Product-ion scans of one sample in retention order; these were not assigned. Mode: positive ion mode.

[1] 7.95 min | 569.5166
311.262, 11 | 312.255, 4 | 312.268, 6 | 313.271, 41 | 509.227, 11 | 551.504, 100

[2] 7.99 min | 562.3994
88.112, 28 | 88.123, 9 | 359.151, 4 | 359.170, 4 | 414.272, 10 | 562.395, 100

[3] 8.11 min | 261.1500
55.006, 21 | 98.976, 100 | 99.980, 31 | 101.951, 6 | 140.004, 20 | 141.004, 20 | 141.034, 8 | 158.998, 13 | 159.033, 16 | 159.994, 12 | 160.037, 34 | 201.028, 12 | 201.063, 21 | 201.091, 14 | 244.145, 30

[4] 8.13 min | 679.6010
59.063, 15 | 89.118, 1 | 379.277, 1 | 380.279, 4 | 381.305, 4 | 382.299, 1 | 382.309, 1 | 407.319, 2 | 408.327, 2 | 427.386, 1 | 483.797, 1 | 492.407, 1 | 581.542, 2 | 602.517, 2 | 662.536, 1 | 662.643, 1 | 677.370, 3 | 679.594, 100

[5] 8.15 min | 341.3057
57.071, 3 | 77.044, 2 | 85.103, 2 | 144.105, 2 | 152.065, 4 | 160.994, 1 | 165.065, 1 | 167.089, 2 | 229.042, 14 | 247.058, 7 | 324.206, 3 | 341.305, 100

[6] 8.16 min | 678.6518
59.063, 12 | 263.236, 8 | 280.269, 34 | 379.279, 17 | 379.322, 12 | 381.304, 92 | 383.326, 7 | 407.311, 66 | 426.393, 13 | 491.410, 20 | 573.485, 28 | 573.510, 14 | 580.551, 28 | 601.537, 47 | 618.171, 22 | 660.618, 34 | 661.524, 20 | 678.654, 100

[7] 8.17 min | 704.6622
59.064, 14 | 628.590, 19 | 644.516, 8 | 704.655, 100

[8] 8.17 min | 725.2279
59.061, 19 | 643.520, 100 | 643.552, 9 | 725.227, 47

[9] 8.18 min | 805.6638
59.062, 4 | 302.135, 1 | 330.285, 2 | 413.262, 17 | 414.271, 32 | 415.268, 14 | 415.281, 6 | 606.564, 3 | 644.524, 6 | 685.525, 5 | 743.459, 7 | 745.430, 3 | 745.458, 7 | 745.489, 4 | 745.519, 9 | 745.570, 2 | 788.635, 2 | 805.661, 100

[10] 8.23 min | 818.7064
184.073, 12 | 185.078, 4 | 186.080, 3 | 261.228, 1 | 427.351, 1 | 501.396, 3 | 503.406, 1 | 518.382, 1 | 601.491, 1 | 601.522, 1 | 633.575, 3 | 758.481, 1 | 758.549, 1 | 758.627, 1 | 765.635, 1 | 783.607, 1 | 783.651, 10 | 818.707, 100

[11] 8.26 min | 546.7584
161.093, 10 | 183.211, 19 | 197.232, 7 | 203.107, 6 | 247.166, 4 | 261.147, 12 | 275.191, 4 | 293.182, 13 | 298.315, 4 | 442.875, 5 | 490.408, 6 | 529.458, 34 | 529.480, 100 | 529.509, 6

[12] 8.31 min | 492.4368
102.129, 100 | 307.109, 4 | 363.171, 11 | 419.231, 7 | 475.297, 12

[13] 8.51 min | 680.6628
59.064, 9 | 263.237, 11 | 381.300, 70 | 383.314, 54 | 407.313, 60 | 409.330, 44 | 435.343, 17 | 463.386, 10 | 491.393, 9 | 495.268, 13 | 547.479, 30 | 551.326, 16 | 575.501, 100 | 603.542, 17 | 607.392, 23 | 663.456, 59 | 663.551, 9 | 680.664, 47

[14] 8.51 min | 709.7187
88.112, 29 | 604.599, 26 | 622.607, 11 | 632.627, 2 | 656.534, 2 | 709.714, 100

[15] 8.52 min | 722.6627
59.063, 4 | 100.112, 35 | 237.247, 5 | 264.274, 4 | 265.276, 10 | 322.217, 9 | 385.254, 5 | 581.562, 25 | 604.594, 27 | 605.612, 37 | 607.560, 30 | 623.601, 7 | 623.630, 13 | 642.545, 9 | 662.490, 13 | 662.522, 13 | 705.482, 3 | 722.661, 100

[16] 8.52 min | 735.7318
88.112, 31 | 264.280, 3 | 616.168, 3 | 630.610, 25 | 648.629, 5 | 648.651, 2 | 733.388, 4 | 735.728, 100

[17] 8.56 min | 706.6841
59.064, 16 | 409.330, 100 | 411.340, 11 | 435.331, 13 | 435.357, 45 | 463.375, 27 | 489.392, 70 | 491.407, 18 | 517.435, 13 | 519.440, 94 | 519.477, 12 | 573.484, 28 | 601.509, 15 | 630.619, 11 | 671.588, 14 | 688.657, 23 | 689.557, 12 | 689.606, 24

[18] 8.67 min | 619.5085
243.100, 2 | 251.253, 2 | 252.270, 2 | 253.274, 2 | 264.267, 29 | 265.271, 23 | 282.278, 5 | 283.284, 6 | 297.149, 5 | 299.171, 1 | 353.211, 5 | 479.364, 1 | 507.382, 3 | 537.408, 2 | 563.442, 8 | 589.599, 2 | 601.607, 11 | 619.511, 100

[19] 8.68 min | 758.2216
147.065, 2 | 184.073, 2 | 207.031, 1 | 221.083, 3 | 267.000, 1 | 281.051, 15 | 295.107, 1 | 326.965, 1 | 341.018, 6 | 355.070, 5 | 369.123, 1 | 415.036, 5 | 429.087, 7 | 474.999, 1 | 503.106, 11 | 758.219, 100

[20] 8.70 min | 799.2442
59.062, 5 | 59.070, 1 | 149.020, 3 | 150.026, 2 | 167.033, 3 | 391.282, 8 | 391.312, 2 | 392.282, 6 | 571.457, 2 | 659.618, 1 | 736.127, 4 | 739.091, 4 | 739.114, 6 | 739.197, 1 | 739.443, 1 | 739.470, 3 | 739.600, 2 | 799.244, 100

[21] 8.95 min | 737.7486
88.113, 20 | 264.268, 2 | 431.287, 1 | 432.289, 1 | 614.619, 1 | 632.630, 14 | 650.641, 5 | 684.562, 1 | 702.578, 4 | 720.576, 1 | 737.744, 100

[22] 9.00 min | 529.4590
57.072, 2 | 163.108, 1 | 179.102, 2 | 203.110, 1 | 203.120, 2 | 205.122, 1 | 213.162, 1 | 219.170, 7 | 219.181, 1 | 219.188, 1 | 233.193, 1 | 235.171, 9 | 259.172, 3 | 259.185, 1 | 277.180, 2 | 487.443, 11 | 487.464, 13 | 529.464, 100

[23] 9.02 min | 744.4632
184.077, 17 | 272.924, 12 | 310.309, 8 | 337.269, 7 | 591.157, 4 | 599.500, 100 | 600.512, 8 | 601.517, 8 | 603.544, 39 | 609.189, 6 | 629.540, 10

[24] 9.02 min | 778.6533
193.017, 5 | 221.046, 20 | 461.292, 6 | 473.327, 23 | 725.618, 8 | 743.620, 96 | 760.644, 4 | 761.642, 8 | 778.662, 100

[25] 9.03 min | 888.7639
571.470, 8 | 573.492, 16 | 575.491, 6 | 597.487, 9 | 599.502, 14 | 601.530, 6 | 631.493, 4 | 632.495, 8 | 835.723, 4 | 853.729, 100 | 871.734, 7 | 888.757, 84

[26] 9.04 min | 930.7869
293.212, 9 | 603.536, 24 | 631.491, 90 | 913.749, 15 | 930.775, 100

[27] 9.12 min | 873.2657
59.063, 5 | 297.147, 1 | 573.439, 1 | 576.498, 2 | 589.484, 2 | 591.483, 1 | 599.495, 1 | 604.543, 1 | 786.610, 2 | 813.659, 1 | 855.761, 2 | 855.817, 1 | 856.542, 1 | 856.677, 1 | 856.735, 1 | 856.783, 1 | 870.517, 2 | 873.267, 100

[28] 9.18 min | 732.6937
88.113, 12 | 184.074, 2 | 458.297, 1 | 630.533, 1 | 634.675, 1 | 715.569, 1 | 715.634, 1 | 715.656, 1 | 715.713, 1 | 732.699, 100

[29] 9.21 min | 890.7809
573.487, 23 | 575.501, 25 | 577.515, 4 | 599.503, 18 | 601.520, 19 | 837.735, 4 | 855.742, 100 | 873.753, 8 | 890.772, 64

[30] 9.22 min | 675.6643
360.352, 38 | 640.628, 100 | 675.665, 13

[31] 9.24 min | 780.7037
88.113, 14 | 222.049, 2 | 475.335, 5 | 523.469, 2 | 549.485, 10 | 577.521, 23 | 627.530, 2 | 640.628, 7 | 679.605, 4 | 679.635, 2 | 698.596, 3 | 718.581, 2 | 720.566, 2 | 727.610, 2 | 745.623, 26 | 762.675, 2 | 763.631, 3 | 780.697, 100

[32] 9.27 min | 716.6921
59.063, 16 | 601.522, 1 | 714.404, 1 | 716.687, 100

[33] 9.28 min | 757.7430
83.087, 2 | 100.113, 26 | 337.239, 4 | 338.244, 4 | 697.589, 11 | 757.742, 100

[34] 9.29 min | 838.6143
419.245, 10 | 761.509, 5 | 778.584, 100 | 838.613, 50

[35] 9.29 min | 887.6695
277.222, 3 | 573.473, 3 | 574.483, 11 | 576.500, 10 | 588.459, 3 | 590.480, 11 | 600.509, 7 | 601.502, 2 | 613.469, 5 | 614.482, 15 | 616.511, 3 | 631.492, 4 | 767.571, 5 | 767.597, 2 | 827.596, 4 | 870.688, 5 | 870.729, 17 | 887.679, 100

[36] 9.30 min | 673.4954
358.335, 22 | 358.351, 12 | 638.625, 100 | 638.661, 7

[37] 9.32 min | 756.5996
337.240, 17 | 397.293, 2 | 416.312, 2 | 636.526, 1 | 696.586, 30 | 756.603, 100

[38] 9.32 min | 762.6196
463.375, 50 | 465.393, 100 | 467.409, 5 | 489.395, 17 | 491.408, 56 | 493.419, 4 | 517.424, 21 | 519.441, 38 | 545.452, 49 | 547.471, 36 | 573.487, 32 | 575.503, 33 | 601.516, 36 | 680.619, 54 | 745.631, 18

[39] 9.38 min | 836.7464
339.289, 14 | 519.442, 29 | 521.456, 41 | 523.472, 29 | 537.449, 21 | 545.455, 27 | 547.469, 18 | 549.487, 39 | 551.501, 9 | 563.465, 85 | 573.482, 8 | 575.503, 100 | 577.518, 30 | 591.497, 35 | 603.534, 90 | 651.536, 14 | 801.699, 13 | 819.705, 35

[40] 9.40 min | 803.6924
413.266, 100

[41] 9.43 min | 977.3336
88.113, 15 | 89.123, 1 | 895.723, 5 | 897.736, 7 | 897.764, 6 | 909.674, 5 | 977.338, 100

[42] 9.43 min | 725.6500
423.350, 4 | 425.364, 6 | 426.361, 7 | 451.359, 8 | 451.387, 5 | 452.387, 8 | 466.403, 4 | 467.421, 4 | 480.415, 5 | 509.456, 4 | 538.508, 5 | 578.539, 7 | 606.565, 4 | 689.693, 5 | 690.629, 5 | 707.711, 29 | 708.531, 4 | 725.650, 100

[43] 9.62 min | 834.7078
88.113, 100 | 523.477, 9 | 535.320, 4 | 547.475, 6 | 549.488, 12 | 575.502, 87 | 577.515, 50 | 603.530, 52 | 623.504, 9 | 769.620, 5 | 817.700, 4

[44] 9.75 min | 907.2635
222.085, 7 | 342.013, 7 | 355.067, 18 | 356.059, 8 | 356.073, 6 | 401.986, 5 | 429.085, 24 | 430.092, 11 | 503.101, 7 | 607.507, 14 | 821.660, 5 | 822.665, 100 | 847.669, 14 | 849.734, 5

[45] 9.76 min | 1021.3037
58.892, 1 | 59.061, 4 | 59.069, 1 | 847.676, 10 | 848.683, 1 | 1021.298, 100

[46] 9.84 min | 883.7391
59.064, 3 | 798.663, 34 | 823.628, 1 | 883.745, 100

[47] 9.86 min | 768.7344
467.410, 22 | 468.409, 61 | 469.415, 46 | 493.422, 26 | 494.429, 82 | 495.431, 100 | 496.443, 30 | 497.447, 31 | 521.455, 10 | 522.456, 45 | 523.460, 61 | 524.474, 13 | 525.479, 16 | 550.488, 42 | 551.492, 69 | 553.508, 11 | 578.524, 34 | 579.524, 63

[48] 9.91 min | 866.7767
467.384, 10 | 521.449, 29 | 549.483, 14 | 551.508, 100 | 565.502, 8 | 575.513, 59 | 577.526, 21 | 579.540, 21 | 593.461, 9 | 593.514, 58 | 605.555, 14 | 797.649, 27 | 797.701, 10 | 798.690, 8 | 806.581, 11 | 824.656, 21 | 849.748, 18 | 862.707, 8

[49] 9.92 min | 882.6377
536.471, 6 | 573.476, 4 | 585.479, 25 | 585.507, 5 | 587.488, 6 | 587.511, 10 | 597.462, 6 | 597.481, 5 | 599.480, 3 | 599.508, 8 | 797.666, 61 | 821.526, 4 | 824.680, 36 | 838.667, 6 | 847.717, 3 | 865.730, 21 | 882.642, 100

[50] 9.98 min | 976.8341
88.115, 1 | 100.112, 9 | 273.177, 1 | 609.433, 9 | 610.422, 3 | 610.453, 8 | 636.474, 2 | 662.478, 5 | 672.526, 2 | 703.565, 1 | 903.634, 1 | 916.574, 3 | 976.825, 100

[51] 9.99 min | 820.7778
520.442, 44 | 521.449, 59 | 522.456, 57 | 523.463, 80 | 524.474, 52 | 525.476, 55 | 545.454, 23 | 546.458, 77 | 547.461, 100 | 548.473, 25 | 549.480, 32 | 574.489, 52 | 575.495, 88 | 576.503, 41 | 577.506, 57 | 603.522, 41 | 605.542, 23 | 803.699, 63

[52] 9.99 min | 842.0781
521.434, 49 | 523.457, 16 | 523.488, 33 | 545.458, 100 | 546.456, 83 | 574.490, 51 | 575.492, 17 | 577.505, 51 | 603.541, 35 | 627.520, 54 | 825.694, 21

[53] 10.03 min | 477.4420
88.114, 3 | 135.120, 6 | 163.146, 5 | 231.213, 8 | 251.044, 2 | 311.156, 5 | 353.325, 8 | 365.184, 8 | 370.117, 3 | 477.447, 100

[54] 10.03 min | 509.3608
88.110, 7 | 197.082, 75 | 197.106, 4 | 217.088, 6 | 231.102, 5 | 299.265, 5 | 399.255, 4 | 439.272, 7 | 459.342, 7 | 491.341, 7 | 491.361, 5 | 509.363, 100

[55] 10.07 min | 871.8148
261.221, 9 | 571.471, 13 | 572.477, 25 | 573.488, 55 | 574.491, 93 | 575.503, 53 | 576.506, 93 | 597.488, 45 | 598.491, 93 | 599.504, 16 | 600.507, 36 | 601.516, 5 | 602.521, 11 | 836.722, 16 | 854.731, 100 | 868.980, 6

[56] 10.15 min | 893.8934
88.113, 100 | 89.115, 37 | 323.102, 5 | 577.524, 6 | 604.522, 5 | 825.685, 7 | 825.703, 8 | 827.701, 6 | 828.659, 30 | 858.715, 19 | 876.729, 7

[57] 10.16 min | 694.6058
153.094, 4 | 457.358, 5 | 579.532, 100 | 677.580, 12 | 694.606, 37

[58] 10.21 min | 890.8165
88.113, 14 | 100.113, 2 | 277.215, 1 | 577.512, 4 | 578.515, 1 | 579.532, 8 | 589.489, 1 | 591.509, 1 | 603.532, 1 | 603.557, 1 | 617.511, 2 | 873.748, 3 | 873.772, 1 | 890.810, 100

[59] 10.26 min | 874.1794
573.487, 15 | 574.492, 32 | 575.503, 54 | 576.507, 100 | 577.513, 24 | 578.522, 19 | 599.504, 31 | 600.507, 73 | 601.513, 18 | 602.521, 17 | 838.736, 5 | 856.748, 39 | 857.751, 10

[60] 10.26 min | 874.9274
263.237, 4 | 573.488, 12 | 574.492, 37 | 575.499, 66 | 576.507, 93 | 577.511, 100 | 578.523, 26 | 579.526, 27 | 599.506, 21 | 600.508, 72 | 601.511, 89 | 602.524, 17 | 603.526, 21 | 839.741, 12 | 857.751, 83 | 871.982, 6

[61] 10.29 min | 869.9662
88.112, 100 | 599.501, 56

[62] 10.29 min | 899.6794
261.221, 4 | 263.237, 6 | 339.289, 5 | 575.503, 6 | 576.507, 9 | 599.502, 63 | 600.506, 88 | 601.518, 70 | 602.520, 94 | 603.536, 20 | 604.536, 33 | 626.523, 8 | 864.753, 15 | 882.761, 100 | 896.916, 7

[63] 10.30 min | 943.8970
88.113, 100 | 89.117, 10 | 100.114, 9

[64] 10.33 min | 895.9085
88.113, 100 | 89.116, 28 | 116.142, 10 | 275.237, 4 | 551.505, 7 | 592.839, 11 | 593.845, 15 | 625.514, 5 | 827.713, 18 | 829.728, 24 | 879.732, 6

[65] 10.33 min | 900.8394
575.502, 6 | 576.507, 10 | 577.511, 14 | 578.525, 6 | 579.526, 5 | 598.491, 10 | 599.500, 31 | 600.507, 65 | 601.512, 97 | 602.522, 69 | 603.528, 90 | 604.537, 31 | 605.541, 33 | 626.521, 16 | 627.526, 21 | 865.757, 13 | 883.766, 100 | 897.915, 6

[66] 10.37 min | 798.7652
495.441, 4 | 496.446, 11 | 497.450, 12 | 523.473, 26 | 524.475, 88 | 525.479, 100 | 551.502, 10 | 552.507, 43 | 553.510, 52 | 580.543, 6 | 581.543, 12

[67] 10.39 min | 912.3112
589.514, 18 | 599.503, 56 | 601.521, 21 | 603.525, 6 | 607.852, 5 | 608.859, 9 | 609.859, 7 | 610.875, 5 | 611.875, 7 | 613.518, 36 | 615.531, 100 | 617.546, 12 | 625.514, 10 | 627.535, 11 | 877.761, 6 | 895.774, 54 | 909.869, 6 | 912.312, 27

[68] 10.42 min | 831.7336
481.460, 2 | 482.471, 4 | 534.481, 3 | 536.513, 3 | 547.473, 3 | 549.486, 19 | 551.505, 22 | 560.512, 2 | 564.549, 2 | 573.521, 2 | 575.474, 4 | 575.506, 27 | 577.515, 10 | 603.531, 5 | 744.577, 3 | 813.730, 12 | 814.741, 3 | 831.742, 100

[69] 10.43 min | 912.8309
563.503, 18 | 589.520, 11 | 599.506, 33 | 607.858, 11 | 608.859, 80 | 609.865, 100 | 610.873, 83 | 611.874, 58 | 612.887, 29 | 613.518, 31 | 613.896, 13 | 615.531, 71 | 617.553, 11 | 625.521, 15 | 627.531, 9 | 639.535, 15 | 653.558, 9 | 895.779, 44

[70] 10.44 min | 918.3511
612.887, 22 | 613.892, 100 | 614.899, 23 | 918.351, 83

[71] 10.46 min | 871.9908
574.490, 49 | 598.492, 100 | 599.501, 100

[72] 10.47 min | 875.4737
263.237, 5 | 573.487, 5 | 574.490, 9 | 575.502, 74 | 576.506, 95 | 577.517, 69 | 578.521, 89 | 601.518, 72 | 602.521, 100 | 603.534, 9 | 604.536, 18 | 840.749, 7 | 858.761, 38 | 872.990, 7

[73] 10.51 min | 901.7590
263.236, 5 | 339.289, 5 | 576.506, 5 | 577.519, 11 | 578.522, 18 | 599.503, 29 | 600.506, 47 | 601.517, 72 | 602.521, 100 | 603.534, 59 | 604.536, 81 | 605.551, 9 | 606.551, 16 | 627.534, 10 | 628.537, 22 | 866.768, 13 | 884.777, 72 | 898.926, 6

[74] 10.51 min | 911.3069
606.844, 18 | 607.856, 23 | 608.858, 13 | 608.888, 6 | 609.861, 8 | 609.891, 2 | 610.868, 11 | 611.855, 3 | 611.886, 11 | 612.899, 3 | 623.502, 3 | 625.514, 6 | 905.753, 31 | 911.305, 100

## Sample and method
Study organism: Homo sapiens
Data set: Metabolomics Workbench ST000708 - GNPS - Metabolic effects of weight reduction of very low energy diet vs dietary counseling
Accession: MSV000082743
